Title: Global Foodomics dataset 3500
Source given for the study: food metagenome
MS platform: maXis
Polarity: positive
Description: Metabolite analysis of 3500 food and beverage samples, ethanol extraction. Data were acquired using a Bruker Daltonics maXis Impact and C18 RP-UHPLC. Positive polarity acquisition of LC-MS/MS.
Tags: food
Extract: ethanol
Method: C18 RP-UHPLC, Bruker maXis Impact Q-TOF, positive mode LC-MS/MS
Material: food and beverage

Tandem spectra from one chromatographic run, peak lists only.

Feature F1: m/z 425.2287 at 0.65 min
ProductMz: 84.0829 100.0758 126.0908 128.0719 128.1074 129.1119 242.1014 245.0996 266.1660 285.1581 338.1939 410.2144 423.1804
RelativeIntensity: 3.1 3.0 3.1 9.2 100.0 10.5 10.2 2.8 6.3 2.1 2.8 2.3 2.9

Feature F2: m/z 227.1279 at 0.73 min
ProductMz: 81.0699 109.0996 121.0644 121.1000 123.0806 136.0998 137.1050 163.1230 193.1341 194.1413 225.1609
RelativeIntensity: 4.4 4.1 4.4 5.5 13.1 7.7 11.2 5.4 100.0 10.0 18.0

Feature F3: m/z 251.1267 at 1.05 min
ProductMz: 94.0678 97.0318 117.0598 120.0798 121.1033 133.0789 134.0594 134.0970 159.0687 160.0779 161.1006 172.0764 173.0852 175.1292 178.1236 184.0752 186.0923 193.1366 196.0779 200.0341 202.0878 214.0875 215.0950 232.0968
RelativeIntensity: 15.2 12.6 13.4 14.2 14.6 12.6 13.2 13.9 26.0 13.2 12.7 45.4 13.9 27.1 35.1 16.7 48.3 100.0 16.4 27.8 27.0 49.3 20.5 31.8

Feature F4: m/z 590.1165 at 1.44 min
ProductMz: 145.0505 162.0556 168.0416 169.0450 172.0419 190.0513 191.0569 202.0188 212.0324 213.0374 218.0303 329.0595 330.0639 347.0742 348.0775 365.0832 392.0626 403.0583 417.0335 435.0518 453.0616
RelativeIntensity: 3.0 9.8 4.0 4.2 5.4 91.4 8.9 3.1 100.0 15.7 4.1 15.2 3.8 28.4 4.1 9.6 3.8 7.6 3.8 5.1 11.6

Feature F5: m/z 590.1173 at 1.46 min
ProductMz: 144.0453 146.0533 162.0552 184.0043 190.0497 191.0531 212.0327 213.0367 214.0392 220.0262 235.0169 329.0614 330.0665 331.0790 347.0720 348.0749 348.1054 365.0798 366.0818 377.0909 403.0533 417.0387 418.0449 435.0515 436.0578 453.0616
RelativeIntensity: 6.8 3.0 7.1 4.6 82.2 8.4 100.0 12.7 2.8 2.9 2.6 16.8 3.1 3.3 24.6 8.3 4.3 2.8 2.9 4.1 9.0 9.5 3.5 11.2 3.8 9.5

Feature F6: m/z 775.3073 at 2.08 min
ProductMz: 197.1071 198.0925 199.0965 213.1047 215.1188 216.1217 259.1090 260.1114 281.0919 282.0948
RelativeIntensity: 3.1 19.6 2.2 2.0 100.0 13.7 85.3 11.6 5.4 2.3

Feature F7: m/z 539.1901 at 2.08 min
ProductMz: 198.0952 215.1208 216.1176 235.0850 237.1010 238.1049 263.0812 279.0767 281.0912 281.1363 282.0951 283.0921 467.1862
RelativeIntensity: 3.9 5.1 2.1 3.7 86.6 10.7 3.1 2.5 100.0 2.4 14.7 2.2 2.3

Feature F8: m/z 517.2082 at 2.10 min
ProductMz: 170.0982 186.0921 197.1085 198.0921 199.0953 215.1190 216.1226 259.1087 260.1120
RelativeIntensity: 2.7 3.4 15.3 80.4 9.8 100.0 16.4 23.4 4.7

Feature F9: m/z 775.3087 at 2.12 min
ProductMz: 197.1071 198.0926 199.0954 215.1188 216.1218 259.1084 260.1108 281.0893
RelativeIntensity: 2.2 16.0 3.2 100.0 15.1 75.9 13.9 2.6

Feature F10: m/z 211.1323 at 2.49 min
ProductMz: 67.0555 129.0698 154.0725 156.0782 158.0612 166.0652 167.0734 168.0818 170.0643 171.0576 183.0676 184.0755 185.0834 196.0771 197.0811
RelativeIntensity: 6.2 6.4 6.3 8.6 20.2 13.2 48.5 41.2 9.8 18.1 39.2 66.7 8.6 100.0 7.0

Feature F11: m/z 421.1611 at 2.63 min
ProductMz: 102.0569 158.0609 168.0806 183.0678 184.0761 185.0763 196.0764 197.1095 198.0927 199.0947 211.0896 212.0950 213.1044 214.0855 215.1234 223.0992 224.0748 225.1087 227.1195 232.1154 239.1175 240.1255 263.1175 275.1154 287.1212 293.1288 294.1304 295.1417 305.1303 323.1368 324.1464 341.1501 342.1504 359.1627 377.1711 378.1810
RelativeIntensity: 2.7 12.1 3.8 6.7 19.8 4.4 4.6 7.8 100.0 13.1 5.3 7.8 14.4 5.3 12.2 4.2 5.1 3.5 5.5 3.4 6.0 3.2 3.2 2.7 3.8 32.4 7.2 4.4 5.5 11.5 5.2 26.7 4.8 11.9 16.4 4.0

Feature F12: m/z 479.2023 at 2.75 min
ProductMz: 143.0374 170.0966 171.1027 172.0798 184.0765 198.0927 199.0945 200.0992 253.1359 255.1515 256.1542 273.1605 273.2032 274.1627 275.1677 297.1235 317.1506 320.1120 362.1245 435.2082 479.2065
RelativeIntensity: 2.1 5.3 3.0 2.1 2.8 36.5 4.2 3.2 2.9 12.5 2.8 100.0 2.4 13.7 4.3 10.0 14.8 3.2 3.6 2.7 2.9

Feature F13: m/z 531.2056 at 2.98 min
ProductMz: 203.0510 347.0966 348.0995 529.1917 531.2046
RelativeIntensity: 3.4 100.0 12.1 11.3 73.5

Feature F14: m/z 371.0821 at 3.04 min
ProductMz: 109.0301 120.0463 148.0386 149.0402 159.0107 160.0168 177.0228 178.0285 195.0328 203.0521 205.0155 209.0799 211.0908 211.1215 223.0302 241.1077 247.0829 369.1476
RelativeIntensity: 5.2 15.4 31.3 8.4 86.8 5.4 100.0 6.9 39.7 8.0 36.8 6.0 8.6 16.3 13.5 5.6 6.5 6.3

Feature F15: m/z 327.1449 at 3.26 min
ProductMz: 88.0727 93.0709 111.0460 115.0748 121.1001 135.0534 147.0878 148.0932 163.0729 173.0729 175.0857 191.0824 192.0862 198.0945 241.1342 257.1204 267.1234 283.1416 307.1367 325.2069
RelativeIntensity: 4.2 5.2 5.1 4.5 5.3 4.2 12.4 4.5 4.4 14.2 8.0 100.0 9.8 4.3 4.3 4.2 5.4 5.4 7.0 8.4

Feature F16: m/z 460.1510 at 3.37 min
ProductMz: 136.0759 158.0611 159.0649 170.0964 172.0758 180.0838 183.0697 186.0915 197.1086 198.0925 199.0946 215.1188 216.1221 232.1195 264.1611 282.1708 283.1750 370.1579
RelativeIntensity: 2.8 22.6 3.7 3.1 2.9 2.7 3.9 3.3 21.2 100.0 14.5 93.7 13.4 3.0 6.7 20.6 3.3 2.4

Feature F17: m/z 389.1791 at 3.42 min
ProductMz: 70.0643 151.0389 157.0176 158.0879 185.1082 186.1162 203.0593 217.0752 227.1267 228.1254 327.1790 329.1608 387.1598 389.1802
RelativeIntensity: 5.3 4.3 6.4 4.8 11.0 10.2 5.7 4.9 11.1 5.1 15.6 4.5 9.0 100.0

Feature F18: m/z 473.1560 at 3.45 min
ProductMz: 112.9891 120.0450 148.0412 158.0617 172.0417 198.0934 200.0345 201.0379 202.0439 215.1138 218.0464 219.0487 247.0871 247.1425 249.0645 249.1119 251.9408 275.0838 276.0836 279.1178 295.1183 297.0908 297.1258 311.1027 352.1667 471.2145
RelativeIntensity: 2.7 4.1 2.9 5.2 8.6 2.2 100.0 15.3 2.7 2.1 23.6 3.7 5.1 2.2 2.7 2.8 2.2 8.6 2.1 2.3 4.8 2.3 2.7 5.9 2.6 3.8

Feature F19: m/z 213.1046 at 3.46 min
ProductMz: 105.0676 109.0668 123.0449 123.0810 139.0762 146.0660 147.0486 154.0668 155.0335 158.0595 167.0715 169.0177 170.0578 171.0595 183.0697 184.0784 185.0716 195.0905 196.0760 198.0923 211.0899 213.1032
RelativeIntensity: 6.8 9.9 3.9 5.5 5.1 4.4 4.4 5.9 8.0 4.9 17.3 5.0 9.9 10.6 13.8 21.6 5.2 4.1 22.7 8.2 3.8 100.0

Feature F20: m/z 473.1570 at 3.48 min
ProductMz: 94.0670 120.0455 146.0610 172.0396 200.0356 201.0393 202.0435 218.0453 247.0883 275.0850 276.0868 311.1024
RelativeIntensity: 3.5 4.2 4.3 11.5 100.0 15.7 3.3 14.9 3.9 10.4 2.5 4.4

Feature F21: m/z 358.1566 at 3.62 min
ProductMz: 130.0667 185.1079 230.0978 231.0996 232.0993 233.1081 234.1128 245.1084 246.1079 255.0933 256.1003 257.1107 269.1074 270.1125 271.1163 285.1421 296.1278 297.1393 298.1414 299.1428 300.1472 314.1660 315.1693 358.1536
RelativeIntensity: 4.1 12.2 2.3 2.9 3.2 18.4 3.1 21.8 2.3 3.4 2.5 2.0 7.0 2.4 5.8 2.1 2.4 68.9 18.6 11.4 3.6 100.0 22.2 2.2

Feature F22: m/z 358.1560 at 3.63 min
ProductMz: 130.0672 158.0622 185.1088 195.0933 230.0957 231.0919 232.1013 233.1085 234.1122 245.1086 246.1079 256.1011 269.1065 270.1137 271.1217 296.1302 297.1405 298.1399 299.1415 300.1490 303.0484 314.1654 315.1689 358.1552
RelativeIntensity: 5.6 3.0 12.1 2.2 4.6 2.4 4.2 13.9 2.7 19.7 2.3 3.0 3.9 4.3 3.7 3.1 59.6 24.5 12.2 4.2 5.3 100.0 17.2 2.8

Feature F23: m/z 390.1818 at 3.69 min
ProductMz: 123.0803 145.1065 149.0265 158.0616 159.0631 168.0809 169.0883 170.0965 182.0983 183.0684 187.0868 195.0982 197.1011 198.0929 199.0954 211.0915 215.1179 227.1193 228.1212 235.0663 328.1472 371.0815 390.1832
RelativeIntensity: 2.9 2.1 2.1 7.0 2.0 3.2 4.0 2.7 2.7 2.7 10.8 2.2 2.4 37.0 4.4 2.6 8.7 100.0 15.1 2.4 2.6 2.3 6.0

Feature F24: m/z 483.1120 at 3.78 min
ProductMz: 117.0710 119.0902 163.0416 181.0483 234.0603 234.1142 235.0580 239.0857 241.0975 242.1002 251.0869 271.0432 271.1168 295.1869 308.2018 317.0691 319.1194 397.1128 439.1197 440.1195 481.2316 483.1098
RelativeIntensity: 4.8 5.0 10.0 6.2 6.3 9.2 12.0 4.5 100.0 20.5 5.3 10.2 5.1 4.7 8.1 7.6 5.2 5.9 21.6 12.0 6.4 50.4

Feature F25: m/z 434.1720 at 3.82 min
ProductMz: 158.0612 168.0817 170.0970 183.0688 198.0924 199.0960 210.0917 215.1194 227.1187 228.1222 390.1807
RelativeIntensity: 11.9 2.3 2.1 2.1 44.5 6.1 3.9 6.5 100.0 15.0 2.7

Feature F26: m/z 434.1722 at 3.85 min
ProductMz: 147.0441 158.0605 159.0653 170.0970 182.0977 198.0926 199.0972 209.1073 210.0921 215.1197 227.1189 228.1213 390.1781
RelativeIntensity: 2.3 12.7 2.2 2.2 2.9 40.3 5.9 2.1 4.5 4.2 100.0 14.3 2.8

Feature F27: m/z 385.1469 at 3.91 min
ProductMz: 109.0315 121.1036 133.1025 162.0556 166.0969 179.0962 184.0789 185.1187 186.1213 213.1044 223.0927 225.1073 229.0783 253.1400 259.0860 275.0797 281.0712 325.1253 339.1267 367.1357 369.1540 369.2209 385.1475
RelativeIntensity: 2.2 2.1 1.8 2.3 1.7 1.7 1.7 2.0 2.1 4.5 5.5 4.1 1.8 1.7 2.2 3.0 1.8 2.2 1.8 6.2 5.0 2.2 100.0

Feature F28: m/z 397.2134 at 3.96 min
ProductMz: 84.0813 109.1047 116.0730 139.0393 146.0612 158.0604 159.0650 165.0198 179.0353 186.0564 187.0601 191.0697 198.0907 209.0798 220.1015 223.1248 237.1064 240.1392 241.1441 245.1514 251.1217 263.0719 268.1341 269.1343 275.0962 281.1363 285.0756 286.1432 291.1219 296.1299 317.0930 323.1446 333.1974 351.2037 395.1935 397.2112
RelativeIntensity: 11.9 4.0 5.7 8.8 5.9 47.2 6.9 27.8 4.2 7.6 5.7 4.2 6.7 10.1 4.4 4.2 4.1 41.9 5.8 4.4 4.2 4.3 100.0 10.5 4.8 4.6 19.8 10.1 4.4 15.1 4.2 4.0 9.1 6.1 8.8 15.6

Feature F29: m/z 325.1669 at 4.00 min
ProductMz: 93.0717 109.0314 135.0392 146.0614 162.0557 162.1043 167.0397 171.0829 181.0785 183.0906 186.1024 191.0746 206.0868 210.1037 211.1068 222.0970 228.1150 238.0982 239.0960 239.1214 242.0978 262.1337 263.0846 279.1645 307.1545 323.1452 325.1640
RelativeIntensity: 2.1 2.7 2.6 2.1 2.1 8.6 2.2 2.1 2.7 2.1 7.2 2.1 2.2 100.0 13.7 2.1 2.3 40.3 5.3 4.3 3.4 15.3 3.3 5.0 16.6 5.6 5.1

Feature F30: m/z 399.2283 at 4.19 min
ProductMz: 97.0651 109.0661 116.0695 139.0087 139.0395 147.0460 153.0186 166.1234 181.0139 181.0866 182.0176 193.0467 197.0815 199.0257 205.0460 209.0787 236.1654 237.1113 237.1676 266.1662 270.1545 284.1631 285.0759 286.0781 381.2233 399.2304
RelativeIntensity: 5.0 5.8 9.6 8.4 20.6 5.1 4.7 4.6 90.9 5.3 7.1 6.2 6.7 12.6 4.9 7.6 100.0 5.2 20.0 5.8 4.7 5.3 29.9 8.7 4.9 21.5
